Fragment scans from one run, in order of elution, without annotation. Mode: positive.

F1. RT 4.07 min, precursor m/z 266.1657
120.063/100
262.985/98
247.127/90
234.104/88
213.987/82
192.844/71
227.072/65
211.141/59
242.092/56

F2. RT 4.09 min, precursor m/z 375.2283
245.173/100
163.151/94
181.154/84
301.201/67
283.186/63
199.158/48
89.059/47
275.201/44
176.068/44
97.067/43
95.077/42
133.089/41
173.133/40
358.133/39
373.225/37
359.107/31
373.155/30
302.207/28

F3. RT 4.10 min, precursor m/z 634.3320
237.077/100
193.050/98
196.070/36
391.216/32
600.338/31
123.080/30
229.142/30
101.064/29
394.192/29
410.126/29
457.217/29
302.683/28
309.219/28
177.107/27
211.113/27
383.048/27
90.060/26
517.188/25

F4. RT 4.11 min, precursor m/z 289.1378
161.059/100
228.117/56
287.196/46
107.070/41
244.205/37
243.140/37
187.081/35
230.127/32
227.108/26
174.065/26
191.073/26
220.992/26
241.126/23
125.135/22
142.017/20
245.151/19
215.021/18
270.197/15

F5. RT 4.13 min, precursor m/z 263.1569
217.161/100
149.028/20
97.081/17
199.151/14
135.081/14
198.872/14
218.161/9
245.201/5

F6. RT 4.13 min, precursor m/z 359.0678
193.049/100
194.054/22
341.064/17
149.023/15
342.070/4
297.036/4
195.058/4

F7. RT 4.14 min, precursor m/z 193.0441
149.022/100
121.028/17
188.964/15
150.030/12

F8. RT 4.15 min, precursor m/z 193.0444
149.022/100
184.006/20
87.052/19
135.036/15
136.108/15

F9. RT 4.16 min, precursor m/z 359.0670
193.048/100
341.072/10
149.021/7
193.082/5
149.063/4
241.163/4
195.059/4

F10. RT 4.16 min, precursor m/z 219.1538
201.149/100
127.112/80
128.116/14
202.156/14
145.122/13
75.048/11
139.013/11
109.104/8
175.153/7

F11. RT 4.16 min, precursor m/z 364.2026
316.200/100
255.175/73
317.203/22
283.165/19
275.168/15
108.050/15
333.197/15
347.212/14
242.199/14
257.188/14
225.161/13
319.219/12
325.128/12
121.097/11
198.131/10
212.121/10
318.209/10
209.125/9

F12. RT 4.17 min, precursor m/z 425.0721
89.060/100
386.196/57
155.101/52
193.053/42
340.209/41
361.201/40
234.069/34
103.073/34
180.100/32
420.283/31
386.088/30
191.091/29
133.084/26
396.147/26
385.344/26
389.285/26
423.251/26
393.227/25

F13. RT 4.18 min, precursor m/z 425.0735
195.057/100
422.335/83
299.082/78
133.080/77
82.946/73
245.046/61
423.234/56
241.008/51
289.123/51
311.681/49
371.234/47
386.192/42
205.116/41
219.256/41
388.181/40

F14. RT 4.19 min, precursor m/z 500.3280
133.086/100
87.044/44
177.113/38
223.155/28
134.090/28
483.314/26
193.043/26
89.058/26
254.137/21
413.145/20
231.001/20
263.141/20
177.043/19
482.257/18
188.099/18
356.968/18
465.996/18
360.078/17

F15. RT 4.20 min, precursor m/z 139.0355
139.039/100
121.027/14
95.049/10
96.051/1
111.043/1

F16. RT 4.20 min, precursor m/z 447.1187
237.077/100
429.119/65
430.120/51
386.105/41
193.052/39
385.098/38
177.109/23
283.048/21
341.065/15
133.084/13
250.176/13
228.137/12
362.234/11
212.994/11
343.072/11
329.166/11
429.197/11
431.133/10

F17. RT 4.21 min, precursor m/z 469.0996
299.106/100
375.080/60
176.986/57
133.084/44
357.068/39
87.042/36
213.007/31
308.111/29
177.116/27
380.136/27
221.143/25
393.086/23
139.039/22
155.097/22
102.067/18
467.267/18
161.102/18
315.018/18

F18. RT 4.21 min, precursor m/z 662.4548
133.086/100
177.111/97
221.139/50
89.059/42
645.444/26
613.344/21
182.062/18
573.125/17
87.098/16
87.036/16
212.154/16
401.231/16
591.348/16
222.143/15
104.077/15
265.167/15
278.166/15
583.319/15

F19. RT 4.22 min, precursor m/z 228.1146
193.160/100
194.996/93
145.937/85
187.090/76
204.965/74

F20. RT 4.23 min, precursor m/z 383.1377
203.066/100
204.069/11
244.092/11
221.078/8
349.208/6
229.161/5
376.093/5
331.225/5
347.182/5

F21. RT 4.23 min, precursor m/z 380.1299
176.983/100
203.068/85
139.038/71
194.998/58
202.108/41
243.065/36
127.119/34
237.140/33
201.150/32
287.190/30
330.054/29
178.989/28
299.167/27
211.251/26
332.997/26
295.188/25
357.059/24
375.070/24

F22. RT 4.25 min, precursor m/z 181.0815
139.039/100
181.085/18
140.041/15
95.049/13
121.026/6
122.031/6
141.958/4

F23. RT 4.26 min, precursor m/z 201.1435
127.111/100
101.062/13
109.100/10

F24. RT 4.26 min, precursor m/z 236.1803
219.160/100
201.150/91
127.110/73
170.130/27
145.125/10
201.081/8
109.100/8
112.994/8
202.151/8
113.058/7
189.037/7
95.082/6

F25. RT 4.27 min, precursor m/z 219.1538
127.112/100
201.149/74
202.157/11
128.114/9
103.068/9
175.086/6
145.117/5
203.165/5
186.148/4

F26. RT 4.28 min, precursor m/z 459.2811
241.139/100
242.146/29
381.210/23
228.120/19
135.076/16
138.100/16
310.164/16
323.182/16
133.094/14
441.231/14
149.025/13
205.009/12
221.131/12
385.098/11
439.180/11
193.051/11
329.188/10
450.139/10

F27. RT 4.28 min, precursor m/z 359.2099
299.162/100
319.230/57
273.223/49
192.980/39
168.041/27
301.214/26
205.141/23
235.016/20
320.229/20
193.051/20
341.209/20
127.109/19
312.172/19
323.192/17
187.147/16
113.095/16
203.179/15
138.904/15

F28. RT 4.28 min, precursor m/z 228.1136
211.099/100
193.154/82
201.164/53

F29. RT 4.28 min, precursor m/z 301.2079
299.159/100
173.133/48
283.204/46
109.103/41
186.139/39
189.105/23
299.200/22
161.096/22

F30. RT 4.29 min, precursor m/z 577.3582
299.161/100
359.218/75
340.189/61
300.166/57
133.087/48
113.057/45
228.120/39
237.079/37
221.136/37
360.221/35
193.050/32
80.061/26
574.649/25
229.128/23
463.772/23
83.025/22
102.066/22
168.103/22

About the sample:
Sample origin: Homo sapiens
Instrument: maXis
Preparation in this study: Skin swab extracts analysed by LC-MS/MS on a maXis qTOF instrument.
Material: skin swab extract
Title: skin swabs
Repository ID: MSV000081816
